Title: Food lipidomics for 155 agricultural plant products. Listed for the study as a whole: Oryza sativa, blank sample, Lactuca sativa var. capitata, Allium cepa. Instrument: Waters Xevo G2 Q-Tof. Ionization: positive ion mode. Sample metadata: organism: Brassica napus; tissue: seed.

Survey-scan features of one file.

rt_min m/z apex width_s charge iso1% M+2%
8.15 167.036 4.0e2 31 - - -
8.19 427.371 1.3e3 18 - - -
8.19 795.706 7.7e2 7 - - -
8.19 915.777 3.2e2 12 - - -
8.22 392.290 1.3e3 13 - - -
8.22 951.786 8.5e2 10 - - -
8.22 146.980 4.8e2 20 - - -
8.26 917.688 1.6e3 8 - - -
8.26 900.767 1.2e3 10 - - -
8.26 959.832 9.9e2 19 - - -
8.26 912.804 8.3e2 14 - - -
8.26 965.766 6.3e2 14 - - -
8.26 900.808 6.1e2 12 - - -
8.26 1069.892 4.1e2 12 - - -
8.29 976.772 9.0e2 6 - - -
8.29 1069.922 7.0e2 14 - - -
8.29 418.242 6.5e2 13 - - -
8.29 1022.900 5.5e2 17 - - -
8.29 428.381 5.4e2 22 - - -
8.29 940.821 5.2e2 16 - - -
8.29 485.428 4.0e2 13 - - -
8.29 1089.959 3.7e2 17 - - -
8.32 1071.913 1.6e3 11 - - -
8.32 399.341 1.3e3 14 - - -
8.32 823.730 9.0e2 13 - - -
8.32 111.095 4.3e2 25 - - -
8.32 1016.933 4.1e2 23 - - -
8.32 117.091 3.6e2 23 - - -
8.35 966.835 1.7e3 15 - - -
8.35 979.823 1.4e3 14 1 47 -
8.35 1038.886 1.3e3 12 - - -
8.35 279.160 1.1e3 39 - - -
8.35 1015.898 1.0e3 11 - - -
8.35 1021.817 9.7e2 6 - - -
8.35 193.142 8.8e2 50 - - -
8.39 851.694 1.4e3 15 - - -
8.39 1038.862 1.4e3 9 - - -
8.39 926.799 1.2e3 9 - - -
8.39 1037.892 1.2e3 19 1 85 -
8.39 149.024 1.1e3 97 - - -
8.39 1052.896 1.1e3 9 - - -
8.39 910.752 4.7e2 9 - - -
8.39 1063.876 4.4e2 15 - - -
8.42 928.739 1.7e3 11 - - -
8.42 1008.857 7.6e2 18 - - -
8.45 852.708 1.7e3 5 - - -
8.45 1072.958 1.2e3 13 - - -
8.45 796.722 1.0e3 15 - - -
8.48 1046.918 1.9e3 9 - - -
8.48 129.102 1.7e3 61 - - -
8.48 861.773 1.5e3 9 - - -
8.48 989.854 1.1e3 14 1 56 -
8.48 1073.928 9.1e2 7 - - -
8.48 835.736 8.6e2 7 - - -
8.48 1017.909 6.8e2 11 - - -
8.48 962.832 6.1e2 10 - - -
8.48 1050.850 6.0e2 15 - - -
8.48 780.714 5.3e2 14 - - -
8.48 1019.903 4.7e2 28 - - -
8.48 405.265 4.4e2 18 - - -
8.51 1011.894 1.5e3 14 - - -
8.51 988.837 1.4e3 9 - - -
8.51 943.817 7.6e2 12 - - -
8.51 1065.896 7.2e2 11 - - -
8.54 1017.923 8.3e2 22 - - -
8.54 1076.974 4.7e2 14 - - -
8.54 957.827 3.7e2 12 - - -
8.58 797.767 6.9e2 17 - - -
8.58 986.843 6.4e2 27 - - -
8.58 982.815 6.2e2 10 - - -
8.58 477.357 3.6e2 18 - - -
8.62 392.282 1.7e3 14 - - -
8.62 978.879 1.4e3 21 - - -
8.62 942.814 8.8e2 14 - - -
8.62 981.837 8.0e2 14 - - -
8.62 117.092 3.3e2 50 - - -
8.65 1044.922 1.9e3 12 - - -
8.65 1046.916 9.7e2 12 - - -
8.65 949.867 8.1e2 19 - - -
8.65 1076.950 5.2e2 18 - - -
8.65 401.218 4.8e2 24 - - -
8.65 338.337 3.5e2 26 - - -
8.68 1004.812 1.7e3 16 - - -
8.68 938.808 1.6e3 8 - - -
8.68 1019.798 1.6e3 8 - - -
8.68 948.847 1.5e3 10 - - -
8.68 987.858 1.2e3 12 - - -
8.68 428.378 6.3e2 16 - - -
8.71 1006.939 1.5e3 12 - - -
8.71 1042.933 1.1e3 14 - - -
8.71 293.191 7.4e2 10 - - -
8.71 809.755 6.0e2 16 - - -
8.71 199.167 4.0e2 35 - - -
8.71 864.791 3.6e2 12 - - -
8.74 811.752 1.8e3 12 1 22 -
8.74 1045.937 7.4e2 29 - - -
8.74 237.166 6.7e2 12 - - -
8.78 995.879 1.5e3 12 - - -
8.78 1036.894 1.4e3 10 - - -
8.78 399.343 1.3e3 16 - - -
8.78 918.810 5.9e2 14 - - -
8.81 994.900 1.4e3 12 - - -
8.81 1006.849 9.4e2 12 - - -
8.81 1045.960 6.7e2 18 - - -
8.81 1052.863 5.1e2 10 - - -
8.81 1051.895 4.2e2 12 - - -
8.85 1052.903 1.4e3 8 - - -
8.85 896.711 6.6e2 8 - - -
8.85 1006.819 4.9e2 23 - - -
8.85 1038.895 4.5e2 18 - - -
8.88 808.733 8.7e2 10 - - -
8.88 979.857 7.9e2 25 - - -
8.88 309.227 4.5e2 23 - - -
8.88 127.111 4.4e2 10 - - -
8.88 1098.997 3.6e2 17 - - -
8.92 1012.889 1.9e3 10 - - -
8.92 938.792 1.8e3 15 - - -
8.92 427.375 1.2e3 14 - - -
8.92 449.335 8.5e2 17 - - -
8.92 1074.945 6.7e2 14 - - -
8.92 797.735 4.7e2 12 - - -
8.92 156.137 3.5e2 25 - - -
8.95 956.823 1.1e3 17 - - -
8.95 972.839 8.3e2 10 - - -
8.95 1018.902 7.9e2 17 - - -
8.95 195.125 6.1e2 31 - - -
8.95 822.771 4.6e2 15 - - -
8.95 428.384 3.7e2 23 - - -
8.98 171.150 1.4e3 31 - - -
8.98 371.311 7.1e2 69 - - -
8.98 823.761 5.0e2 25 - - -
9.02 1014.877 1.3e3 17 - - -
9.02 997.846 1.3e3 12 - - -
9.02 1011.874 9.4e2 13 - - -
9.02 477.363 6.0e2 25 - - -
9.06 1073.019 1.0e3 23 1 97 -
9.06 207.158 8.1e2 30 - - -
9.09 1015.894 7.9e2 15 - - -
9.09 1024.869 7.2e2 6 - - -
9.09 114.091 6.1e2 17 - - -
9.09 444.400 4.5e2 31 - - -
9.13 251.185 1.9e3 83 - - -
9.13 953.612 1.3e3 11 - - -
9.13 1053.919 1.0e3 17 - - -
9.13 975.768 8.0e2 15 - - -
9.13 433.327 4.4e2 13 - - -
9.16 1031.843 1.6e3 19 - - -
9.16 1044.690 8.7e2 8 - - -
9.16 171.133 5.5e2 21 - - -
9.19 1073.001 1.3e3 25 - - -
9.23 399.347 1.4e3 34 1 40 -
9.23 992.861 1.2e3 11 - - -
9.23 444.393 8.3e2 12 - - -
9.23 1035.885 6.8e2 23 - - -
9.23 237.167 5.0e2 12 - - -
9.27 392.285 1.2e3 19 - - -
9.27 1052.915 9.6e2 21 - - -
9.27 1034.880 6.3e2 19 - - -
9.27 810.748 5.3e2 23 - - -
9.30 1033.926 1.8e3 12 - - -
9.30 924.744 1.3e3 8 - - -
9.30 193.147 8.9e2 57 - - -
9.30 1084.985 6.2e2 14 - - -
9.30 125.931 4.1e2 19 - - -
9.30 485.422 4.0e2 29 - - -
9.34 228.197 8.3e2 19 - - -
9.34 1014.891 4.9e2 19 - - -
9.37 930.985 1.3e3 13 - - -
9.37 1046.917 1.2e3 8 - - -
9.37 1070.714 1.1e3 19 - - -
9.37 193.142 6.0e2 25 - - -
9.40 103.112 1.4e3 17 - - -
9.40 1060.887 1.2e3 11 - - -
9.40 1012.883 6.9e2 11 - - -
9.44 931.719 1.8e3 13 - - -
9.44 929.478 1.6e3 11 - - -
9.44 911.789 1.3e3 13 - - -
9.44 891.841 9.6e2 13 - - -
9.44 1042.888 6.0e2 9 - - -
9.47 957.706 1.7e3 11 - - -
9.47 796.728 3.8e2 21 - - -
9.51 955.343 8.6e2 11 - - -
9.51 937.799 6.5e2 17 - - -
9.51 195.122 6.3e2 23 - - -
9.51 1096.712 5.7e2 9 - - -
9.55 279.165 7.4e2 15 - - -
9.58 1002.796 1.6e3 6 - - -
9.58 1095.958 1.2e3 8 - - -
9.58 427.379 1.1e3 36 - - -
9.58 1050.897 7.7e2 11 - - -
9.58 371.312 6.5e2 30 - - -
9.58 309.226 5.6e2 21 - - -
9.61 420.322 1.4e3 36 - - -
9.61 850.786 6.9e2 11 - - -
9.61 237.172 6.7e2 44 - - -
9.61 166.955 4.4e2 15 - - -
9.65 1009.904 1.9e3 13 - - -
9.65 392.283 1.5e3 15 - - -
9.65 420.308 1.1e3 23 - - -
9.65 228.194 7.4e2 11 - - -
